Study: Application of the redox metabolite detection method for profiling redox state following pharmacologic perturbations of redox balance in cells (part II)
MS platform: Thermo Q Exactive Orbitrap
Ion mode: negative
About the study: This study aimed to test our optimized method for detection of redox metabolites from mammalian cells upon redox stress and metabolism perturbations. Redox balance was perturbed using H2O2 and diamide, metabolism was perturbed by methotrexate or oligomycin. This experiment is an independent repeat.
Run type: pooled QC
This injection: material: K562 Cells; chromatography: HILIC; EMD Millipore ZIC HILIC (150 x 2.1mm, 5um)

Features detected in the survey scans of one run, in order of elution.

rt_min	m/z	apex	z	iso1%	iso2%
5.94	265.148	9.7e4	-	-	-
5.94	103.999	9.2e4	-	-	-
5.94	432.921	8.8e4	-	-	-
5.94	612.949	8.1e4	-	-	-
5.94	235.040	7.7e4	-	-	-
5.94	108.004	6.9e4	-	-	-
5.94	265.057	6.9e4	-	-	-
5.98	78.986	2.1e5	-	-	-
5.98	228.994	1.9e5	-	-	-
5.98	297.883	1.1e5	-	-	-
5.98	151.040	9.4e4	-	-	-
5.98	166.023	8.4e4	-	-	-
5.98	154.088	7.2e4	-	-	-
6.00	226.997	5.2e5	-	-	-
6.00	429.153	1.6e5	-	-	-
6.02	225.065	3.3e5	1	16	-
6.02	194.991	1.3e5	-	-	-
6.02	115.040	1.1e5	-	-	-
6.02	322.060	9.0e4	-	-	-
6.02	105.046	7.7e4	-	-	-
6.02	110.025	6.1e4	-	-	-
6.02	113.025	6.0e4	-	-	-
6.02	320.082	5.8e4	-	-	-
6.02	424.579	5.7e4	-	-	-
6.05	129.039	9.7e5	-	-	-
6.05	340.071	2.0e5	1	16	-
6.05	177.041	1.7e5	-	-	-
6.05	608.976	1.5e5	-	-	-
6.05	112.052	1.1e5	-	-	-
6.05	414.171	7.8e4	-	-	-
6.05	98.025	6.7e4	-	-	-
6.07	287.008	1.1e5	-	-	-
6.07	399.082	1.1e5	-	-	-
6.07	628.038	7.3e4	-	-	-
6.09	347.026	9.1e5	1	16	3
6.09	355.053	1.1e5	-	-	-
6.09	152.036	6.9e4	-	-	-
6.09	72.993	6.5e4	-	-	-
6.09	371.067	6.2e4	-	-	-
6.09	114.020	5.9e4	-	-	-
6.11	364.053	1.3e5	-	-	-
6.11	567.973	1.3e5	-	-	-
6.11	643.021	1.0e5	-	-	-
6.12	111.009	1.1e6	1	7	-
6.12	233.031	9.4e5	-	-	-
6.12	214.120	4.7e5	-	-	-
6.12	145.014	3.8e5	-	-	-
6.12	118.005	2.2e5	-	-	-
6.12	116.051	1.5e5	-	-	-
6.12	115.004	1.2e5	-	-	-
6.12	349.059	9.5e4	-	-	-
6.12	191.039	9.2e4	-	-	-
6.12	193.024	8.8e4	-	-	-
6.12	185.155	8.8e4	-	-	-
6.12	250.145	8.4e4	-	-	-
6.12	144.111	7.5e4	-	-	-
6.12	100.041	7.2e4	-	-	-
6.12	154.015	6.4e4	-	-	-
6.16	99.009	8.7e5	-	-	-
6.16	85.030	7.7e5	-	-	-
6.16	112.988	6.0e5	-	-	-
6.16	135.971	3.7e5	-	-	-
6.16	154.058	3.2e5	-	-	-
6.16	102.020	2.4e5	-	-	-
6.16	354.108	2.3e5	1	16	-
6.16	83.014	2.2e5	-	-	-
6.16	401.058	1.2e5	-	-	-
6.16	373.023	9.6e4	-	-	-
6.16	290.945	7.6e4	-	-	-
6.16	130.015	7.5e4	-	-	-
6.16	384.051	7.0e4	-	-	-
6.16	415.010	7.0e4	-	-	-
6.16	377.100	6.6e4	-	-	-
6.16	131.024	6.1e4	-	-	-
6.16	384.098	6.1e4	-	-	-
6.16	372.971	5.7e4	-	-	-
6.20	280.044	1.4e5	-	-	-
6.20	234.034	9.2e4	-	-	-
6.23	324.034	2.5e5	-	-	-
6.23	256.020	2.1e5	-	-	-
6.23	250.034	1.0e5	-	-	-
6.23	213.997	8.6e4	-	-	-
6.23	128.042	6.8e4	-	-	-
6.23	288.061	6.6e4	-	-	-
6.23	264.013	6.6e4	-	-	-
6.25	475.059	6.5e4	1	36	-
6.27	342.097	5.2e5	2	35	-
6.27	146.966	3.3e5	-	-	-
6.27	183.987	1.4e5	-	-	-
6.27	272.026	1.1e5	-	-	-
6.27	190.010	8.0e4	-	-	-
6.27	210.039	5.9e4	-	-	-
6.29	255.019	5.6e5	-	-	-
6.29	685.205	5.1e5	1	40	-
6.29	334.096	9.3e4	-	-	-
6.31	253.032	2.2e5	-	-	-
6.31	501.925	9.3e4	-	-	-
6.31	239.078	7.6e4	-	-	-
6.32	411.128	1.0e5	-	-	-
6.34	213.013	8.4e5	-	-	-
